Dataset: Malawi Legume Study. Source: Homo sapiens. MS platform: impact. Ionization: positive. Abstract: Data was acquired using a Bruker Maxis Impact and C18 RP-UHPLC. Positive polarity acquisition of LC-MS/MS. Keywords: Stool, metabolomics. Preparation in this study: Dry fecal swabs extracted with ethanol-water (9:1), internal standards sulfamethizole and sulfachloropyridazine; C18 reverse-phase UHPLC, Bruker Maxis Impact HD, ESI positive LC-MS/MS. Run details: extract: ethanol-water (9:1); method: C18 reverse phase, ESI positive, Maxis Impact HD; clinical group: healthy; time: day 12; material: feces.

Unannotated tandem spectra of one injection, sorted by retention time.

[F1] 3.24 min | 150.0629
103.0536 45.8
105.0305 100.0
117.1469 54.2
132.0037 28.8
134.9778 39.0
137.1359 42.4
140.0303 39.0

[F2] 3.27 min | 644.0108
138.0658 6.6
270.8476 6.1
270.9460 6.6
299.2050 5.9
307.9232 7.7
408.1463 6.9
430.7990 9.9
444.4821 6.6
452.8796 7.4
488.1935 6.4
518.0072 6.9
579.1755 6.1
581.0258 6.4
602.0251 8.4
640.9873 9.7
641.4248 6.1
642.2089 6.9
644.0115 100.0

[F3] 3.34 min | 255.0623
139.0362 5.7
144.0982 5.7
175.0413 4.8
179.0170 7.0
179.0498 4.8
202.1221 8.0
204.9526 6.6
209.0578 4.8
210.0116 7.3
219.0444 11.4
222.9408 4.8
227.0522 6.8
230.1318 7.0
231.0294 8.6
233.9566 5.5
234.0687 5.2
236.1692 6.1
255.0635 100.0

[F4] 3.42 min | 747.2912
129.0560 7.4
317.1563 5.9
348.9873 7.0
398.8777 5.5
428.3823 6.3
433.1265 9.6
433.1750 100.0
434.1777 31.1
443.4521 7.4
494.4004 5.9
501.7367 7.4
553.0324 6.6
607.2656 5.7
644.0176 8.1
648.7517 8.3
660.6349 5.9
721.6496 7.9
743.9026 15.8

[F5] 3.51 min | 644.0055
147.1172 7.3
316.0857 7.1
319.1385 6.4
325.0457 7.6
325.2546 6.9
334.9658 7.3
371.1621 6.6
393.1660 7.3
394.7179 9.0
408.0143 6.4
433.9016 8.3
461.0751 7.6
477.8608 8.3
503.9898 8.1
537.1301 6.9
601.9854 8.3
629.2593 6.4
644.0115 100.0

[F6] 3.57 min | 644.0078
136.0768 9.0
149.1346 12.2
254.0329 8.7
257.1515 11.3
296.1063 9.6
437.1557 9.6
460.7187 10.3
488.5792 9.6
503.7211 10.6
555.0042 9.3
579.7159 9.6
600.7654 9.3
602.0250 12.2
607.0848 11.6
619.0636 8.7
641.0067 21.2
641.3679 13.2
644.0140 100.0

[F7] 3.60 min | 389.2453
115.9589 4.4
116.9838 8.2
132.9836 4.9
137.0995 6.6
154.8836 9.3
163.0364 4.9
176.0677 7.0
245.0680 5.7
254.0963 5.1
318.0775 6.8
319.9483 5.9
321.2839 5.9
329.9728 6.6
334.8272 5.7
353.2552 10.8
387.2397 56.6
387.3201 6.8
389.2510 100.0

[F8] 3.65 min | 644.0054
122.0019 6.6
181.0885 8.5
265.1554 6.8
288.0655 7.4
417.9133 7.4
442.5366 9.2
458.3896 7.2
478.7368 9.8
501.0438 7.0
540.0773 7.2
546.2520 9.0
551.4489 6.8
566.1223 7.7
623.0524 11.2
631.2651 6.8
635.3637 7.7
642.1867 8.8
644.0123 100.0

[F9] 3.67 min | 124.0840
107.0211 4.7
124.0869 100.0

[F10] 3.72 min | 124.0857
84.9618 12.9
124.0872 100.0

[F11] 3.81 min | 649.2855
155.0680 12.8
215.1769 8.0
307.9921 9.5
319.0689 7.7
335.0837 14.0
337.1073 100.0
338.1156 14.9
385.1341 12.2
386.1284 8.6
420.5151 8.6
433.2690 8.0
447.9720 8.9
458.9445 13.4
521.6725 8.0
541.0342 8.0
551.4875 10.4
552.0015 8.0
581.7653 15.2

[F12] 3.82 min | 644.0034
110.0756 6.5
263.1735 6.7
320.9547 6.3
338.1122 6.9
363.0408 5.9
406.0888 6.5
429.2376 9.0
455.2079 6.7
466.1841 5.9
490.2995 6.3
492.4316 8.2
531.0458 8.2
544.3568 6.3
607.2037 6.3
622.0146 7.6
640.3454 6.3
641.4321 6.7
644.0123 100.0

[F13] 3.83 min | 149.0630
82.0633 47.4
88.0121 42.1
99.0007 33.3
105.0217 59.7
106.0357 50.9
108.0324 78.9
111.0819 31.6
124.0246 100.0
132.0970 29.8

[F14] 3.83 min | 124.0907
123.0537 5.1
123.0879 6.3
123.1130 6.6
123.9635 6.6
124.0193 15.1
124.0877 100.0

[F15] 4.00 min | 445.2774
123.1123 8.6
139.0139 8.3
141.9690 8.0
145.0472 8.9
155.0136 7.4
157.0185 8.3
267.9654 8.0
268.1725 21.5
346.9196 8.9
349.0202 9.7
396.9496 7.7
403.9904 8.0
414.9796 9.1
416.6974 8.6
427.1129 8.3
428.2896 8.6
443.3516 10.3
445.2773 100.0

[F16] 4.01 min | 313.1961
85.0283 8.9
105.0334 6.9
131.0266 5.3
149.0599 100.0
150.0655 7.1
176.0376 4.2
195.0375 5.5
222.0051 4.2
224.9055 4.5
250.9497 3.9
261.0245 3.9
264.0642 4.8
268.8777 4.4
272.0448 5.5
285.1505 4.2
293.0336 4.0
293.2002 7.8
299.1109 3.9

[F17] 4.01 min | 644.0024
134.1004 48.4
162.9989 62.5
226.9845 50.0
244.1245 42.2
258.9626 45.3
291.1920 42.2
292.1514 54.7
330.1555 45.3
379.3094 62.5
383.0390 43.8
397.3067 100.0
415.3151 82.9
433.3398 81.3
451.3465 61.0
456.9977 48.4
500.7845 65.6
543.6752 65.6
602.0276 43.8

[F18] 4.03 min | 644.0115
227.1844 9.9
229.1977 8.7
309.1615 9.0
373.7125 10.4
397.3132 12.2
408.3445 12.2
415.2939 9.3
420.0175 9.0
431.1074 8.1
431.3034 8.1
439.1965 12.8
474.2704 9.3
548.7673 8.1
561.9622 9.6
572.7853 9.0
582.9528 9.6
641.3222 9.3
644.0104 100.0

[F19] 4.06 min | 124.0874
90.9497 7.5
110.0151 5.7
124.0864 100.0

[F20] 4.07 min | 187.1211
84.9568 9.3
97.9931 10.3
116.0012 6.0
128.0971 7.7
130.0186 7.3
141.0150 9.0
144.9888 8.0
163.0013 6.0
163.9500 10.7
165.0216 8.7
165.0705 14.7
165.9795 8.3
166.0227 10.0
177.0160 12.0
178.0255 10.0
181.1296 9.3
181.9519 20.7
187.1182 100.0

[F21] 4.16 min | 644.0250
110.0632 71.8
145.1015 84.6
149.0594 69.2
149.1306 89.7
233.1200 100.0
262.1370 71.8
279.0942 69.2
295.0832 84.6
295.1957 92.3
317.0673 69.2
418.0710 82.1
420.3683 87.2
491.6621 82.1
495.1519 69.2
544.2658 69.2
547.4083 74.4
607.2042 76.9
641.0178 100.0

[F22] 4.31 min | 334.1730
125.0210 10.0
146.9951 14.0
149.0605 100.0
161.0026 13.1
165.1077 10.9
190.1012 11.8
204.1294 13.1
237.1604 11.8
246.1548 12.7
255.1633 34.5
256.1664 11.8
271.2740 14.4
294.1729 12.7
307.9793 11.8
312.1085 12.2
321.6516 14.4
325.1713 12.7
334.1727 10.5

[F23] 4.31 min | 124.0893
83.0592 4.6
84.0465 5.4
84.9630 4.1
93.0434 4.3
113.9677 4.8
124.0869 100.0

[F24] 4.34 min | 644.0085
136.9222 8.3
195.1215 9.3
267.9268 10.7
307.2484 9.3
309.0486 9.7
337.1005 11.0
379.8024 9.3
382.3148 15.2
399.2669 9.0
399.3195 15.5
413.2405 8.6
417.3358 12.4
505.0134 11.0
547.5731 8.3
571.9491 8.3
580.9675 8.3
609.3699 8.6
644.0079 100.0

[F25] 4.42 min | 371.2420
149.0625 10.3
171.1022 8.0
174.9876 9.0
310.8353 8.5
328.9999 7.7
329.1924 10.6
338.0025 11.6
339.0014 22.4
339.7290 13.9
348.6523 8.8
349.0018 11.9
349.2374 7.7
351.9682 8.0
353.0184 8.2
360.0221 9.5
369.2141 8.2
369.3457 8.0
371.2404 100.0

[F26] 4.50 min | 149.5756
105.0299 100.0
105.9600 43.1
121.0230 46.5
121.9626 50.0
122.0396 41.4
126.0277 36.2
131.9908 32.8
135.0480 37.9
144.9807 37.9
145.0106 60.4
148.0096 39.7

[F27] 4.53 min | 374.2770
119.0843 3.4
131.0850 3.1
145.0995 5.9
159.1181 8.3
185.1317 6.4
199.1484 7.7
213.1655 5.8
227.1818 3.8
239.1801 13.0
245.1529 8.1
247.1696 4.1
254.2034 8.1
273.1854 4.2
337.2530 4.8
355.2644 100.0
356.2657 25.7
357.2693 4.8
374.2757 11.7

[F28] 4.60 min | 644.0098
159.0967 14.9
163.0679 12.5
196.9997 10.2
286.1583 10.8
329.6538 10.5
330.2852 10.2
337.1022 12.2
353.1198 10.2
451.0752 11.2
489.1854 10.2
524.2297 9.5
527.0906 11.9
542.8986 9.2
543.7491 12.9
568.7960 9.8
579.9773 9.8
641.0974 9.8
644.0060 100.0

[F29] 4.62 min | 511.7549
152.9872 5.4
170.9969 4.6
177.0033 4.7
201.0063 4.2
237.0282 5.1
279.0416 17.9
335.0318 10.5
347.0680 5.2
425.0845 8.9
481.0898 17.3
482.0840 5.0
491.7425 5.3
500.2467 100.0
500.6675 5.4
500.7498 44.9
501.2428 13.0
501.7502 9.0
511.7603 6.3

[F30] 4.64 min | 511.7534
133.1028 3.5
147.1156 4.6
189.1702 4.2
219.0152 3.2
279.0387 18.8
335.0255 4.2
425.1014 8.1
481.0822 9.6
482.0921 9.8
491.2451 13.2
491.4924 4.4
491.7490 5.3
492.2456 3.3
500.2474 100.0
500.7468 29.1
501.2524 13.1
502.2448 3.7
511.7523 6.5
